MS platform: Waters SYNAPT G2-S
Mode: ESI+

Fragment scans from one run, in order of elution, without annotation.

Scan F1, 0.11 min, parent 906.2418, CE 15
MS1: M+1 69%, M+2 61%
mass/charge	intensity [%]
207.0289	37
221.0806	58
266.9923	38
281.0446	48
281.0493	22
282.0450	13
282.0512	13
341.0101	93
342.0099	26
343.0074	19
355.0624	100
356.0634	41
357.0600	21
429.0813	69
430.0789	47
431.0792	20
758.1995	13
906.2407	87

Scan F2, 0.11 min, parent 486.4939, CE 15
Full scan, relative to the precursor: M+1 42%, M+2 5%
mass/charge	intensity [%]
212.2333	11
241.2663	4
271.8257	4
282.3095	3
394.4347	59
395.4348	13
483.9074	3
486.4950	100

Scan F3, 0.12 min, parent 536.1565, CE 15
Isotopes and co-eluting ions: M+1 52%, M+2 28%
mass/charge	intensity [%]
73.0457	15
147.0636	9
149.0421	6
221.0799	12
248.9868	9
258.0570	6
265.0135	12
281.0468	100
282.0435	18
282.0537	6
283.0468	7
286.2404	7
299.0546	6
326.9637	15
341.0060	8
359.0346	9
415.0276	8
417.0263	18

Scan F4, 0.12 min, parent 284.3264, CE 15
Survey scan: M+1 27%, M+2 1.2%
mass/charge	intensity [%]
81.0676	5
144.0509	4
158.0790	4
168.0768	11
177.1119	3
179.0830	3
187.0169	4
204.9735	5
204.9796	7
211.9853	3
225.0986	5
229.1038	4
229.1202	5
231.9445	4
236.0873	9
240.2299	4
267.0123	4
284.3256	100

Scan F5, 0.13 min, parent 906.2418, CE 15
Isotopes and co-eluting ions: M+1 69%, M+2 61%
mass/charge	intensity [%]
73.0457	14
147.0629	14
207.0290	25
221.0807	47
266.9950	18
281.0460	39
282.0518	17
295.0978	10
341.0124	38
342.0099	11
343.0068	13
355.0628	100
356.0618	18
357.0632	10
429.0816	68
430.0748	14
430.0844	16
906.2385	60

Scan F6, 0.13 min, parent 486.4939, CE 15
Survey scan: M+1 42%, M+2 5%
mass/charge	intensity [%]
96.9211	2
200.1049	1
212.2335	9
215.1057	2
240.2592	3
240.2659	7
242.2722	2
276.0713	2
278.0978	2
293.7917	3
325.1369	2
394.4340	37
395.4362	22
395.9261	2
396.4387	6
469.2849	2
482.7854	1
486.4959	100

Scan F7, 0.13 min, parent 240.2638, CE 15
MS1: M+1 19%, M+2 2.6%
mass/charge	intensity [%]
78.0339	16
93.0686	17
114.0325	6
117.0670	5
123.0908	6
132.9221	5
146.0576	6
150.0881	8
177.1031	5
179.0748	7
184.0355	4
193.1033	9
196.0961	4
198.1094	8
208.0923	7
222.1374	5
228.1750	4
240.2642	100

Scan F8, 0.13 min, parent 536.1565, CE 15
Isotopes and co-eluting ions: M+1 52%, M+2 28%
mass/charge	intensity [%]
147.0634	48
207.0298	12
221.0783	7
248.9880	6
281.0459	100
282.0458	28
285.0417	6
299.0585	8
324.9797	10
326.9551	21
327.9615	13
328.9572	11
341.0114	10
342.0116	12
402.2131	7
415.0277	15
504.0969	9
536.1501	7

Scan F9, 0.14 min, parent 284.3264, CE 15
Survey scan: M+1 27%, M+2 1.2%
mass/charge	intensity [%]
105.0686	7
109.0628	7
116.9318	3
124.1130	8
131.0703	5
132.0791	8
145.0628	3
147.0776	7
151.0856	3
184.9556	12
200.1607	4
230.0436	3
240.1676	4
244.0533	4
249.9870	5
266.9926	5
270.2401	7
284.3269	100

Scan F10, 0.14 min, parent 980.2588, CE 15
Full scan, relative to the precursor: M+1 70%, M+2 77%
mass/charge	intensity [%]
73.0452	10
147.0643	15
221.0797	41
266.9903	9
281.0479	100
282.0457	17
341.0147	56
342.0129	11
355.0637	38
356.0646	8
415.0311	24
429.0797	29
430.0791	8
431.0785	13
503.0952	11
504.1000	9
798.4527	9
980.2529	65

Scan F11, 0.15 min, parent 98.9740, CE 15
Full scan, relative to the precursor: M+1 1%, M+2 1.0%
mass/charge	intensity [%]
52.7038	29
94.6459	100

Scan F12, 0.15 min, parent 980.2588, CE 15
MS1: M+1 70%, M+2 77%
mass/charge	intensity [%]
73.0469	11
147.0636	14
207.0290	42
221.0792	37
281.0473	100
282.0479	14
283.0451	15
341.0071	24
341.0165	39
342.0103	17
355.0628	80
415.0244	15
429.0808	50
430.0767	19
430.1554	10
431.0791	18
503.1009	35
980.2507	40

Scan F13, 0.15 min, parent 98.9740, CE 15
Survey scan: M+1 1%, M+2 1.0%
mass/charge	intensity [%]
64.3697	100
74.2371	31

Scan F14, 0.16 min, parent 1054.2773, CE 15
mass/charge	intensity [%]
147.0645	31
207.0280	19
221.0792	53
281.0404	15
281.0471	62
295.0977	17
341.0117	51
342.0127	12
343.0094	13
355.0634	100
356.0656	24
357.0629	25
415.0293	19
429.0831	25
430.0819	18
503.0999	30
980.2563	13
1054.2775	61

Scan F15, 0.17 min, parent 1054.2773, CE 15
mass/charge	intensity [%]
147.0628	14
207.0271	43
221.0819	34
222.0816	20
266.9923	13
281.0458	85
281.9680	13
282.0482	22
296.1025	13
341.0098	46
342.0160	13
355.0611	100
356.0646	20
357.0588	14
429.0806	50
503.0941	24
504.1045	13
1054.2830	83

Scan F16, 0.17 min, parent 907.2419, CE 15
mass/charge	intensity [%]
148.0611	13
207.0302	28
221.0805	66
266.9932	20
267.9964	14
281.0455	57
282.0435	14
341.0120	31
341.0202	15
342.0119	24
355.0653	100
356.0651	40
357.0576	22
429.0803	86
430.0760	21
430.0867	18
431.0747	15
907.2374	72

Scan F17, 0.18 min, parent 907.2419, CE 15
mass/charge	intensity [%]
207.0315	32
208.0299	19
221.0804	77
222.0799	35
266.9925	51
281.0456	93
282.0450	20
341.0100	92
341.0190	30
342.0114	38
343.0099	49
355.0638	97
356.0662	40
357.0627	40
429.0808	100
430.0795	45
431.0771	19
907.2380	100

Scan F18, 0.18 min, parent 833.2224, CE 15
mass/charge	intensity [%]
73.0456	10
147.0630	12
197.9708	10
207.0299	16
221.0795	38
266.9909	15
268.9914	7
281.0456	65
282.0468	22
341.0117	21
355.0640	100
356.0649	26
357.0624	28
358.0607	9
415.0219	8
417.0284	7
429.0814	16
833.2264	29

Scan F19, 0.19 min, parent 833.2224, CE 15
mass/charge	intensity [%]
147.0643	13
207.0276	21
221.0814	30
222.0841	8
223.0776	6
254.8973	6
266.9955	15
281.0459	49
282.0460	30
341.0116	33
342.0114	8
343.0076	7
355.0635	100
356.0637	46
357.0635	30
415.0291	11
430.0837	7
833.2291	26

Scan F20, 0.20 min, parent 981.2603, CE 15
mass/charge	intensity [%]
207.0292	31
221.0809	67
266.9923	14
281.0469	100
282.0477	54
283.0467	22
341.0115	92
342.0136	13
343.0077	15
355.0640	63
356.0622	19
357.0579	18
415.0284	16
429.0774	62
430.0821	30
503.1026	34
504.0918	19
981.2593	82

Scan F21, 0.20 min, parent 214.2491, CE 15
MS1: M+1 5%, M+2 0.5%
mass/charge	intensity [%]
51.8955	24
86.9891	21
98.0911	58
113.0687	56
114.0593	25
118.9453	26
119.0842	38
133.8878	46
145.0977	19
159.0729	31
160.0869	79
171.1763	39
185.9261	19
192.0234	38
192.0776	21
208.9003	46
212.0362	90
214.2490	100

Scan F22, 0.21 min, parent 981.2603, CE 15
mass/charge	intensity [%]
73.0463	13
183.9600	18
207.0297	27
221.0808	44
222.0774	10
281.0457	100
282.0457	17
283.0441	23
295.0953	10
341.0117	48
342.0154	18
355.0663	40
356.0642	28
429.0807	38
430.0833	21
503.1007	17
504.0989	16
981.2550	67

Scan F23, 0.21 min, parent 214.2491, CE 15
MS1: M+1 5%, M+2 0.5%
mass/charge	intensity [%]
110.0540	38
113.0300	21
121.0299	30
129.0686	36
154.0608	23
159.0526	31
172.1088	12
177.0934	14
185.1059	20
214.2527	100

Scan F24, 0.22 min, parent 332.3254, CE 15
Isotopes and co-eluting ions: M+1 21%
mass/charge	intensity [%]
91.0533	16
240.2646	39
241.2685	9
332.3253	100

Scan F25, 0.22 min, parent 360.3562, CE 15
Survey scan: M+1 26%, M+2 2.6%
mass/charge	intensity [%]
65.0379	1
91.0535	12
268.2960	28
269.3000	9
360.3559	100

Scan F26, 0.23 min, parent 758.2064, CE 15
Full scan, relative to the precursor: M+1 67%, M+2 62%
mass/charge	intensity [%]
73.0456	18
147.0633	42
207.0289	30
221.0802	40
266.9932	19
281.0432	87
281.0503	70
282.0440	35
283.0430	16
326.9621	19
341.0115	100
342.0152	18
355.0605	16
415.0276	31
429.0809	32
430.0823	19
503.0988	30
758.2097	87

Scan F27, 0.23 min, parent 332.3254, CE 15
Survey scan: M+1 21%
mass/charge	intensity [%]
91.0529	15
240.2646	39
241.2675	8
332.3253	100

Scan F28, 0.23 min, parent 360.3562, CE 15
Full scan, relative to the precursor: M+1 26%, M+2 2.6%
mass/charge	intensity [%]
91.0530	10
268.2955	43
269.2983	8
270.2998	2
360.3564	100

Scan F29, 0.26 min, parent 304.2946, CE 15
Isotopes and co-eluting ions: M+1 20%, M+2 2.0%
mass/charge	intensity [%]
55.9200	2
91.0528	34
212.2334	37
213.2351	3
214.2527	3
304.2953	100

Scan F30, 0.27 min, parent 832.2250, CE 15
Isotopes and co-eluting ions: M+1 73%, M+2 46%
mass/charge	intensity [%]
73.0456	15
147.0637	15
221.0792	29
266.9936	15
268.9904	7
281.0448	33
282.0427	9
326.9598	11
341.0071	15
341.0150	8
355.0630	100
356.0648	27
357.0582	14
400.9730	7
415.0273	9
417.0303	8
504.1087	6
832.2225	24

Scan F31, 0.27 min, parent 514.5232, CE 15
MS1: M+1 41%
mass/charge	intensity [%]
79.8934	3
91.0516	3
134.0920	2
226.2490	2
240.2643	17
417.9677	2
422.4639	45
423.4688	14
514.5239	100

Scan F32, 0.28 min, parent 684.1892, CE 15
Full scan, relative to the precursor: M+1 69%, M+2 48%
mass/charge	intensity [%]
147.0632	16
148.0685	7
207.0282	42
221.0803	40
266.9946	32
281.0414	12
281.0497	11
341.0105	100
342.0132	28
343.0096	16
355.0639	58
400.9731	11
401.9753	8
427.2378	9
429.0805	72
430.0795	34
431.0779	12
684.1832	41

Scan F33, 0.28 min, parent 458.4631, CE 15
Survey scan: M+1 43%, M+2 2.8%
mass/charge	intensity [%]
83.0325	2
91.0518	2
135.0764	2
183.0774	2
198.2222	4
199.2178	2
212.2345	20
213.2378	3
366.4019	45
367.4012	10
368.4459	3
399.3267	7
458.4621	100

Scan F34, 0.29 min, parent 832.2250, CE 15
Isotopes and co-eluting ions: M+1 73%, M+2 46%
mass/charge	intensity [%]
73.0457	10
207.0275	17
221.0804	33
266.9925	28
281.0465	70
282.0472	13
283.0432	13
341.0087	15
341.0217	14
355.0637	100
356.0601	28
357.0582	13
400.9779	8
415.0266	14
416.0336	9
429.0816	26
503.0980	8
832.2274	47

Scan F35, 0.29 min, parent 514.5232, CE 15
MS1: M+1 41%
mass/charge	intensity [%]
91.0538	3
212.2337	2
226.2495	3
240.2658	17
268.2924	2
347.1385	2
385.1899	2
398.0548	2
399.2610	2
422.4648	38
423.1843	2
423.4672	12
424.4710	3
458.1888	2
514.5255	100

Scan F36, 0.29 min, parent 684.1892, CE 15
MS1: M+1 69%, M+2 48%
mass/charge	intensity [%]
73.0451	10
147.0644	14
207.0299	24
221.0812	25
266.9937	21
267.9939	8
281.0460	16
341.0110	100
342.0145	21
343.0118	15
355.0626	32
356.0652	15
357.0618	9
429.0798	45
429.0890	17
430.0814	27
431.0771	13
684.1890	38

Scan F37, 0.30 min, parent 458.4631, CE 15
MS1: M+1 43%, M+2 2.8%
mass/charge	intensity [%]
91.0537	4
198.2086	2
198.2175	3
212.2322	13
366.4024	45
367.4018	8
367.4116	5
458.4646	100

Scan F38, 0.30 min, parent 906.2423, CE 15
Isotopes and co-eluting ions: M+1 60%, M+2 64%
mass/charge	intensity [%]
73.0462	10
207.0285	23
209.0228	11
221.0795	49
266.9944	15
281.0450	59
282.0429	11
341.0117	76
342.0076	13
342.0168	10
355.0642	100
356.0614	15
357.0652	19
400.9765	10
429.0797	66
430.0787	21
431.0797	21
906.2393	50

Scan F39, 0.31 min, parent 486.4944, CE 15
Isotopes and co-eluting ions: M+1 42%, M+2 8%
mass/charge	intensity [%]
112.1463	3
134.0953	5
226.2448	3
239.2542	3
240.2639	11
241.2697	4
254.2715	4
315.0876	3
324.9765	3
339.3896	3
372.0887	3
394.4334	54
395.4342	15
401.9735	3
409.6577	5
414.1959	3
462.3539	3
486.4958	100

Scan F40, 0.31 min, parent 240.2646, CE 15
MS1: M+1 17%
mass/charge	intensity [%]
110.0556	4
112.0844	5
121.8746	5
132.0806	5
152.1100	5
165.0672	10
172.0732	6
181.0624	7
184.0339	5
184.1733	5
197.0502	5
198.0500	4
202.0301	4
202.1449	6
209.1492	4
222.1531	9
230.7898	4
240.2635	100

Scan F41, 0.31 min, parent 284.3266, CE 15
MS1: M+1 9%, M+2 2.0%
mass/charge	intensity [%]
112.8940	3
125.9831	2
158.0927	15
159.0470	8
180.0851	3
180.9580	2
184.1696	3
186.1272	5
186.9720	12
204.9848	3
215.0895	4
222.9296	4
224.1498	8
242.0682	3
257.2057	4
262.1642	3
268.9779	3
284.3258	100

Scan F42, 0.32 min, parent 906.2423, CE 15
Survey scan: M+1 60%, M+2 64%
mass/charge	intensity [%]
147.0619	21
207.0286	36
221.0804	43
266.9953	23
281.0472	63
326.9590	16
341.0111	63
341.0187	23
342.0086	17
343.0084	12
344.0138	13
355.0654	85
356.0644	38
357.0629	24
429.0803	100
430.0775	47
431.0795	14
906.2396	69

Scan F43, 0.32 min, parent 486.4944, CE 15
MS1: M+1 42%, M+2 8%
mass/charge	intensity [%]
191.9621	5
212.2331	17
227.0703	3
240.2639	13
282.1301	3
307.0226	3
322.1666	3
355.1274	3
357.1022	3
394.4367	64
395.4349	21
396.4377	3
486.4952	100

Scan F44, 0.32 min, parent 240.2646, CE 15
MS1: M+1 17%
mass/charge	intensity [%]
79.0533	5
85.0282	3
98.9767	10
109.0993	11
110.0814	4
123.0772	3
138.0571	13
166.0936	7
182.0619	5
183.0208	4
184.0844	7
192.9772	4
206.1860	3
208.0292	7
208.0891	6
209.0240	3
238.2304	5
240.2636	100

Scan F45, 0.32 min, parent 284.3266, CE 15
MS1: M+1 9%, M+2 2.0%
mass/charge	intensity [%]
60.0806	5
107.0838	4
124.1108	3
125.1068	5
158.0233	5
186.9720	3
190.1552	3
197.1116	4
202.9642	6
204.1456	8
215.0831	3
222.9264	8
250.9646	4
252.9647	3
259.1883	3
264.0397	3
268.3008	3
284.3253	100

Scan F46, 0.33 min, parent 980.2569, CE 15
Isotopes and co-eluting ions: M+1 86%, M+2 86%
mass/charge	intensity [%]
207.0290	29
221.0795	52
221.0857	30
222.0834	17
266.9961	15
281.0473	100
282.0451	29
341.0051	15
341.0117	52
343.0078	22
355.0634	59
356.0591	17
416.0285	16
429.0801	75
503.0988	49
594.5867	19
910.8851	16
980.2544	72

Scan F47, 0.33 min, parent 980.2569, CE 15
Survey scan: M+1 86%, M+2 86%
mass/charge	intensity [%]
147.0622	13
207.0282	24
221.0802	39
222.0830	11
266.9926	12
281.0467	100
326.9579	13
341.0108	37
342.0121	16
355.0588	21
355.0660	29
356.0617	13
415.0284	20
429.0830	41
430.0810	14
431.0797	14
503.0955	33
980.2606	84

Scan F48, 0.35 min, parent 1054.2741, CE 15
mass/charge	intensity [%]
207.0291	15
221.0787	16
221.0858	10
223.0895	9
229.2192	11
281.0457	66
282.0516	16
341.0132	24
342.0109	14
355.0634	100
356.0644	33
416.0337	10
429.0827	29
430.0779	18
503.0963	16
720.3629	8
980.2627	12
1054.2786	24

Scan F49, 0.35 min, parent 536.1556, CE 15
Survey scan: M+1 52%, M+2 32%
mass/charge	intensity [%]
73.0466	10
147.0634	31
148.0627	12
149.0432	7
223.2504	7
265.0169	21
266.0176	9
281.0462	100
282.0438	26
282.0509	14
283.0452	25
326.9584	26
342.0032	8
343.0088	8
415.0295	9
422.8140	11
503.0932	11
505.1018	9

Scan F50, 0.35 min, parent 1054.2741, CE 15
mass/charge	intensity [%]
73.0455	15
147.0620	22
207.0264	35
221.0798	53
281.0467	100
282.0497	20
295.0989	21
341.0113	41
355.0577	42
355.0658	67
356.0620	16
356.0707	14
415.0264	19
429.0781	47
503.1034	26
504.0968	18
941.3392	15
1054.2780	54

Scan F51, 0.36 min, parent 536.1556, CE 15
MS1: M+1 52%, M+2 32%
mass/charge	intensity [%]
147.0637	32
148.0657	5
149.0435	5
207.0272	7
265.0147	5
281.0469	100
282.0466	12
283.0450	12
326.9605	20
328.3701	6
329.9590	5
341.0100	9
398.9978	5
415.0363	7
417.0173	5
485.0000	7
503.0923	11
517.3941	5

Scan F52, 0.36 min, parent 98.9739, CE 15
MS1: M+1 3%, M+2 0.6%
mass/charge	intensity [%]
95.4603	100

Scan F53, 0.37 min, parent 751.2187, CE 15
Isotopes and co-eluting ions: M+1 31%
mass/charge	intensity [%]
232.9271	52
238.0666	76
251.2612	49
311.7253	47
312.9442	47
346.3929	52
363.8812	51
506.7231	92
560.4094	52
648.0934	71
664.6306	57
668.2028	50
684.1885	85
712.2197	52
716.4230	48
721.4603	64
728.5399	47
751.2241	100

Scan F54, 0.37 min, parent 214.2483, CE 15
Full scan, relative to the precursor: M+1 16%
mass/charge	intensity [%]
54.0008	59
72.9956	31
73.9557	32
104.0482	22
105.0439	34
127.0514	15
129.0550	11
135.1145	28
139.1636	18
142.0743	21
155.0826	18
161.9516	13
190.1324	54
196.0727	18
202.0600	18
214.2486	100

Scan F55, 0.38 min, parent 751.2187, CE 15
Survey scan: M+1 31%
mass/charge	intensity [%]
209.9167	66
338.3356	54
342.6930	61
426.7525	36
445.3551	45
448.3029	36
482.8759	54
517.8333	40
518.0929	76
560.7146	56
572.7430	43
639.3120	39
683.2314	41
692.4194	37
724.3628	59
725.5519	47
736.4841	41
751.2197	100

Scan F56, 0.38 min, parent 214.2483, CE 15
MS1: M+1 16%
mass/charge	intensity [%]
50.9877	8
77.0065	25
79.0533	24
97.9921	20
99.0567	9
115.0519	25
118.0631	10
133.9332	16
174.0997	14
184.0832	10
187.2351	9
194.9725	8
214.2492	100

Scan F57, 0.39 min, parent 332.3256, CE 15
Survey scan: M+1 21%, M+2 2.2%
mass/charge	intensity [%]
91.0531	15
240.2647	43
241.2681	7
332.3257	100

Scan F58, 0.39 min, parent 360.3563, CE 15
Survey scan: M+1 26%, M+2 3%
mass/charge	intensity [%]
91.0533	16
268.2946	39
269.2986	7
360.3565	100

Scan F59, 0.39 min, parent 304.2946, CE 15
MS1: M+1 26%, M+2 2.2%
mass/charge	intensity [%]
91.0531	20
194.9222	2
211.1221	2
212.2341	39
213.2353	12
213.2437	3
245.0908	3
262.1429	2
265.0167	2
304.2951	100

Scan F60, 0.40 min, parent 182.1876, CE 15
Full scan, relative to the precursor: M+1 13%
mass/charge	intensity [%]
100.1090	78
100.1127	32
123.0424	47
124.0246	10
127.9895	10
151.9318	14
154.0823	19
167.0718	25
182.1884	100

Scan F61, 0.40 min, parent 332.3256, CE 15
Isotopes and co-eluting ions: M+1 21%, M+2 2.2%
mass/charge	intensity [%]
91.0531	17
240.2650	45
241.2677	8
332.3253	100

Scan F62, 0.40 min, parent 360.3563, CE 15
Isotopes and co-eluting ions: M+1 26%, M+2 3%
mass/charge	intensity [%]
91.0531	13
92.0569	2
268.2950	34
269.2996	9
360.3560	100

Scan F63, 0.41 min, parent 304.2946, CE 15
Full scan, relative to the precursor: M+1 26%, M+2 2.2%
mass/charge	intensity [%]
58.0638	3
91.0531	30
92.0564	5
212.2334	37
213.2376	7
304.2951	100

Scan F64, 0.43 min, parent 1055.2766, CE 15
mass/charge	intensity [%]
207.0308	17
221.0809	48
222.0820	20
281.0465	37
281.0532	28
282.0449	45
283.0449	15
341.0099	25
342.0069	12
355.0627	100
356.0669	48
357.0625	12
415.0257	15
429.0817	28
430.0885	19
503.0962	23
504.0955	15
1055.2769	70

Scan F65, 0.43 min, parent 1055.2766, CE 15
mass/charge	intensity [%]
207.0289	18
221.0800	51
222.0810	30
266.9925	32
281.0448	28
282.0434	29
341.0053	16
355.0630	100
356.0627	47
357.0581	13
357.0641	31
415.0395	12
429.0786	38
430.0817	16
504.0983	12
1003.3879	12
1055.2665	22
1055.2874	50

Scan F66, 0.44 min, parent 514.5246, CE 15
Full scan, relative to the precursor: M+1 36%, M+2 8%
mass/charge	intensity [%]
91.0522	3
214.9670	1
226.2467	2
240.2643	17
241.2689	3
242.8733	2
268.2962	3
327.2056	1
347.1523	1
349.1681	2
373.6872	1
422.4645	32
423.4640	8
423.4721	3
424.4725	2
425.4747	1
445.2718	2
514.5256	100

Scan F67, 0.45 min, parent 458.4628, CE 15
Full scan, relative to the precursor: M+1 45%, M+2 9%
mass/charge	intensity [%]
58.0645	7
91.0511	4
91.0553	3
131.0818	3
178.0147	2
189.0038	2
198.2208	3
212.2316	14
212.2355	29
213.2343	3
281.1962	2
366.4045	42
367.4064	17
384.9619	2
387.8181	2
419.1838	2
429.4709	2
458.4640	100

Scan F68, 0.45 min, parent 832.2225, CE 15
mass/charge	intensity [%]
147.0635	15
207.0294	13
221.0807	32
222.0814	5
266.9940	18
281.0473	48
282.0460	9
283.0407	6
326.9592	5
341.0147	20
342.0113	5
355.0620	100
356.0651	22
357.0632	9
400.9764	7
415.0274	7
430.0793	5
832.2180	22

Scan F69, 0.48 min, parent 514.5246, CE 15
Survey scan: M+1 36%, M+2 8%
mass/charge	intensity [%]
240.2653	29
241.2648	3
422.4639	43
423.4684	11
427.0729	2
447.2654	2
514.5248	100

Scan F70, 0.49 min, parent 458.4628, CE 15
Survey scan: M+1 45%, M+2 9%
mass/charge	intensity [%]
75.0513	5
91.0536	6
147.0630	2
198.2164	3
212.2334	32
213.2346	7
290.2772	2
296.1189	2
366.4022	37
367.4028	4
367.4106	7
368.4029	2
458.4635	100

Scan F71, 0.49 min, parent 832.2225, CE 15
mass/charge	intensity [%]
147.0627	15
149.0419	11
207.0304	14
221.0811	41
266.9926	21
281.0464	45
281.0535	14
282.0446	20
282.0542	6
326.9595	9
341.0117	38
355.0626	100
356.0590	9
356.0664	21
357.0582	11
415.0303	14
503.0999	8
832.2189	38

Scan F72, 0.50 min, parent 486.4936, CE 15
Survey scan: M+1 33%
mass/charge	intensity [%]
53.9632	4
145.0420	5
210.0789	4
212.2352	17
220.7667	4
221.8086	4
224.0736	5
240.2623	7
241.2669	7
327.0426	4
355.9434	3
371.1542	4
394.4339	44
395.4214	4
395.4364	24
448.2843	4
479.9872	4
486.4926	100

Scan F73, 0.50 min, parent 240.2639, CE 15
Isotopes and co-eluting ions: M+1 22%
mass/charge	intensity [%]
96.0601	12
104.0491	6
105.0421	28
140.9648	7
152.0331	13
160.0130	16
170.1993	13
177.8222	16
180.9790	13
190.9970	6
196.1334	22
200.0548	6
213.0277	5
213.0348	8
226.0859	15
227.0684	16
240.2636	100

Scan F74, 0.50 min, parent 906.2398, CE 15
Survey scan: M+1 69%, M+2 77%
mass/charge	intensity [%]
147.0625	14
207.0298	22
221.0775	15
221.0824	42
222.0806	16
266.9947	26
281.0472	35
326.9603	16
341.0115	79
342.0146	15
343.0115	12
355.0635	100
356.0633	10
429.0790	63
430.0794	27
431.0777	15
906.2375	27
906.2531	37
